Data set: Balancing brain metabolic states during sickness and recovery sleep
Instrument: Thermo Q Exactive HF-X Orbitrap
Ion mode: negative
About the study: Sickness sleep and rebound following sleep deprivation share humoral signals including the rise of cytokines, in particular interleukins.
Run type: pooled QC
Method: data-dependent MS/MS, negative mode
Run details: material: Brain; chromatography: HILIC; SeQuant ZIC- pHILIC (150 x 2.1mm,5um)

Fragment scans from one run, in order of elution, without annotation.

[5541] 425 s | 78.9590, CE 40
> 78.9188: 55
> 78.9590: 999

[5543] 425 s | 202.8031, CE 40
> 72.0088: 30
> 74.0247: 40
> 78.9591: 84
> 116.0506: 101
> 142.0672: 38
> 165.8373: 999
> 167.8343: 819
> 202.8007: 35

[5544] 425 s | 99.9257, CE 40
> 58.0296: 115
> 61.9961: 40
> 99.9257: 999

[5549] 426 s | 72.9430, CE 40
> 71.0137: 206
> 72.9430: 999

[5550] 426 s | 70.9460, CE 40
> 50.0219: 160
> 53.0029: 464
> 68.9978: 151
> 70.9459: 999

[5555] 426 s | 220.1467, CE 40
> 55.0363: 12
> 55.0442: 13
> 148.0530: 54
> 174.7847: 11
> 205.1235: 289
> 220.1472: 999

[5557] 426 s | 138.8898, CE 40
> 78.9589: 47
> 94.9904: 31
> 101.9238: 49
> 101.9302: 7
> 109.0246: 29
> 138.8892: 999

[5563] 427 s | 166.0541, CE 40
> 68.9957: 999
> 79.9573: 198
> 80.9566: 24
> 80.9650: 10
> 81.9530: 11
> 83.0138: 18
> 124.0074: 70
> 132.8677: 186
> 151.0064: 41

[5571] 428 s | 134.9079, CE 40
> 99.9257: 999

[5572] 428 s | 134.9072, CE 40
> 99.9256: 999

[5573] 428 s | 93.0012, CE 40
> 65.0394: 302
> 73.0114: 398
> 74.9906: 999
> 76.9876: 631
> 93.0013: 401

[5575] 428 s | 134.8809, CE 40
> 99.9257: 999

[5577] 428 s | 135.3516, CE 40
> 54.9904: 155
> 99.9257: 999
> 100.9258: 366
> 109.9416: 202

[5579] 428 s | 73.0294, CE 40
> 71.8872: 7
> 72.9430: 9
> 72.9929: 34
> 73.0294: 999

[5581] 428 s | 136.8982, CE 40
> 99.9256: 999

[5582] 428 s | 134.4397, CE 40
> 99.9257: 999

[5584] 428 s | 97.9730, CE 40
> 61.9963: 660
> 70.0297: 999
> 87.8633: 369

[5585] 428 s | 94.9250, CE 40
> 76.9700: 999
> 78.9589: 11

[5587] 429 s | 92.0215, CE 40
> 59.9672: 43
> 60.9666: 82
> 69.0594: 24
> 74.9907: 334
> 75.9621: 34
> 75.9901: 999
> 75.9943: 188
> 79.9910: 25
> 92.0217: 144

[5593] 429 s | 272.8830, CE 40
> 61.9882: 99
> 78.9590: 21
> 99.9258: 28
> 116.9284: 999
> 180.9000: 14
> 236.8619: 28
> 254.8721: 24
> 272.8832: 265

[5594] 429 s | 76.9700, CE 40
> 59.9670: 19
> 59.9850: 14
> 76.9700: 999

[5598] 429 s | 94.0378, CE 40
> 66.0348: 49
> 75.9902: 16
> 76.9700: 999
> 78.9737: 10
> 94.0378: 638

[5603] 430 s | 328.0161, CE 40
> 83.9632: 13
> 99.9258: 48
> 116.9284: 999
> 166.0542: 20
> 201.9576: 17
> 304.2652: 17
> 307.9577: 14

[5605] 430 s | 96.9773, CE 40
> 52.0213: 24
> 60.9930: 188
> 73.9919: 23
> 78.9590: 999
> 78.9669: 367
> 96.9773: 76

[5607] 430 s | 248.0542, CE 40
> 57.0680: 56
> 63.0294: 44
> 79.9576: 209
> 81.9752: 47
> 100.0106: 47
> 166.0542: 692
> 168.0506: 72
> 184.0015: 375
> 196.0648: 999
> 198.0617: 93
> 229.8077: 75
> 248.0538: 158

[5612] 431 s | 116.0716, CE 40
> 73.0293: 10
> 99.9257: 999
> 116.0716: 642

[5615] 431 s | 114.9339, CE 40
> 71.0502: 46
> 97.0294: 12
> 97.9312: 252
> 114.9340: 999

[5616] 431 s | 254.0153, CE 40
> 61.9882: 999
> 84.0162: 14
> 166.0533: 39
> 218.0177: 26
> 226.1390: 18
> 250.7410: 16

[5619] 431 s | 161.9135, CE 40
> 61.9881: 16
> 78.9585: 10
> 99.9257: 11
> 115.9206: 999
> 116.9210: 16
> 144.8905: 11
> 161.9136: 148

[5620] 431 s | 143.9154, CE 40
> 99.9257: 999
> 100.9255: 25
> 143.9158: 96

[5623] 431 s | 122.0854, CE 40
> 78.9590: 22
> 94.0376: 18
> 122.0854: 999

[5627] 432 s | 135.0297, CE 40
> 99.9257: 999

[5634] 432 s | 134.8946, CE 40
> 75.0089: 10
> 99.9257: 42
> 134.8946: 999

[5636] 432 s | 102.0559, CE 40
> 73.0295: 637
> 102.0558: 999

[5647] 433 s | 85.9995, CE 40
> 84.9021: 19
> 85.9996: 999
> 86.0244: 45
> 86.0331: 24
> 86.0612: 35

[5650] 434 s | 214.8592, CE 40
> 50.0119: 20
> 63.8848: 16
> 65.9052: 17
> 78.9592: 22
> 97.9314: 25
> 98.0503: 18
> 99.9258: 47
> 100.9331: 20
> 114.9339: 413
> 116.9284: 388
> 197.8565: 999
> 214.8593: 631

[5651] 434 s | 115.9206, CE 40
> 99.9257: 999
> 115.9207: 254

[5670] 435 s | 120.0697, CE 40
> 71.0449: 17
> 93.0345: 217
> 120.0697: 999

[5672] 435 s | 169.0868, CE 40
> 57.0345: 38
> 71.0140: 58
> 81.9530: 74
> 125.0970: 999

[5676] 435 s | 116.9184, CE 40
> 99.9257: 999

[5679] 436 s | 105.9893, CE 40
> 59.9963: 999
> 61.9881: 10
> 64.0189: 11
> 65.0141: 12
> 78.9590: 172
> 105.9892: 119

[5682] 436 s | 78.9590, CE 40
> 78.9189: 51
> 78.9589: 999

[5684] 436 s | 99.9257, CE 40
> 54.8967: 15
> 58.0296: 68
> 69.9306: 13
> 97.1298: 12
> 99.9257: 999

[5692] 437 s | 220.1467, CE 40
> 55.0361: 13
> 55.0388: 13
> 55.0442: 14
> 55.0467: 12
> 135.0296: 16
> 148.0528: 69
> 202.8528: 19
> 205.1231: 286
> 220.1468: 999

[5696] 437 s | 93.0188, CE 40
> 65.0395: 316
> 73.0115: 409
> 74.9907: 999
> 76.9875: 551

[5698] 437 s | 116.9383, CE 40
> 99.9257: 999

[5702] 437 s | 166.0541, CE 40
> 68.9957: 999
> 79.9572: 239
> 80.9569: 27
> 80.9650: 11
> 81.9532: 13
> 83.0139: 22
> 151.0057: 42

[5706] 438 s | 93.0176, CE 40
> 65.0394: 266
> 73.0115: 456
> 74.9907: 999
> 76.9876: 584

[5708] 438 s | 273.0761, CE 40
> 61.9882: 84
> 78.9589: 24
> 99.9256: 34
> 116.9284: 999
> 180.8997: 12
> 236.8622: 26
> 254.8734: 31

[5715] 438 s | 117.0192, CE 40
> 99.9257: 999

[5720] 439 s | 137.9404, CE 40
> 55.9177: 16
> 79.9572: 17
> 80.0267: 18
> 91.0187: 29
> 92.0274: 20
> 108.0216: 999
> 110.0248: 17
> 111.9374: 194
> 137.9404: 87

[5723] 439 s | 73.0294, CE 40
> 71.0135: 10
> 73.0294: 999

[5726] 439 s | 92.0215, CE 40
> 58.0384: 25
> 59.9670: 53
> 60.9665: 65
> 65.0143: 26
> 74.9907: 306
> 75.9901: 999
> 75.9941: 145
> 92.0205: 152

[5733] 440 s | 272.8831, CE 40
> 61.9882: 75
> 78.9589: 29
> 99.9258: 35
> 116.9284: 999
> 180.8998: 14
> 194.9052: 12
> 232.2361: 10
> 236.8621: 26
> 254.8724: 32
> 272.8832: 307

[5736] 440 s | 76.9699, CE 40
> 59.9671: 20
> 59.9850: 11
> 76.9700: 999

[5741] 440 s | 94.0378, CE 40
> 66.0349: 61
> 75.9904: 17
> 76.9700: 999
> 78.9592: 18
> 94.0378: 582

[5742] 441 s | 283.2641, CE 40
> 53.5022: 999
> 53.7978: 758
> 70.0242: 828
> 70.7369: 758
> 102.7807: 787
> 271.6539: 896

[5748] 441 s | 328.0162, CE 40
> 99.9257: 43
> 116.9284: 999
> 154.1012: 12
> 157.8892: 13
> 165.8712: 13
> 166.0540: 26
> 214.2316: 15

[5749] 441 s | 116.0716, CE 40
> 99.9257: 999
> 116.0715: 40

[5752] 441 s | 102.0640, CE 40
> 61.9880: 156
> 73.0294: 894
> 102.0638: 999

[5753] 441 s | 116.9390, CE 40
> 99.9257: 999

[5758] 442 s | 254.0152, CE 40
> 61.9882: 999
> 166.0543: 26
> 233.1821: 11

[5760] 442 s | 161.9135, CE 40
> 61.9881: 14
> 99.9258: 17
> 115.9206: 999
> 116.9204: 13
> 161.9137: 168

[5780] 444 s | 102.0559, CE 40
> 73.0295: 516
> 102.0557: 999

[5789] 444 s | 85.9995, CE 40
> 70.4834: 14
> 85.9996: 999

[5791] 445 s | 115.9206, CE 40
> 99.9258: 999
> 115.9207: 370

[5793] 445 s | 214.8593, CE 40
> 57.0100: 24
> 63.0344: 26
> 89.0143: 32
> 95.0109: 24
> 97.9313: 60
> 109.0652: 30
> 114.9339: 362
> 116.9285: 425
> 127.0766: 36
> 142.8230: 27
> 197.8359: 31
> 197.8567: 999
> 214.8594: 779

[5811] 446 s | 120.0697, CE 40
> 54.0570: 7
> 71.0453: 20
> 77.0397: 7
> 93.0345: 66
> 120.0698: 999

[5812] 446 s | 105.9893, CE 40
> 59.9963: 999
> 61.9881: 19
> 78.9591: 168
> 87.9219: 10
> 105.9893: 107

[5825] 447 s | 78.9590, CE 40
> 78.9189: 46
> 78.9590: 999

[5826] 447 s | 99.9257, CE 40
> 58.0295: 79
> 98.0222: 11
> 99.9257: 999

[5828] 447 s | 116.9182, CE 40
> 99.9257: 999

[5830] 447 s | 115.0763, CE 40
> 99.9257: 999

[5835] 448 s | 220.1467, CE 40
> 55.0362: 13
> 55.0388: 12
> 55.0441: 21
> 55.0468: 16
> 65.8879: 8
> 68.9762: 11
> 92.0558: 9
> 117.9286: 11
> 146.1334: 11
> 148.0529: 65
> 202.8505: 20
> 205.1234: 275
> 220.1469: 999
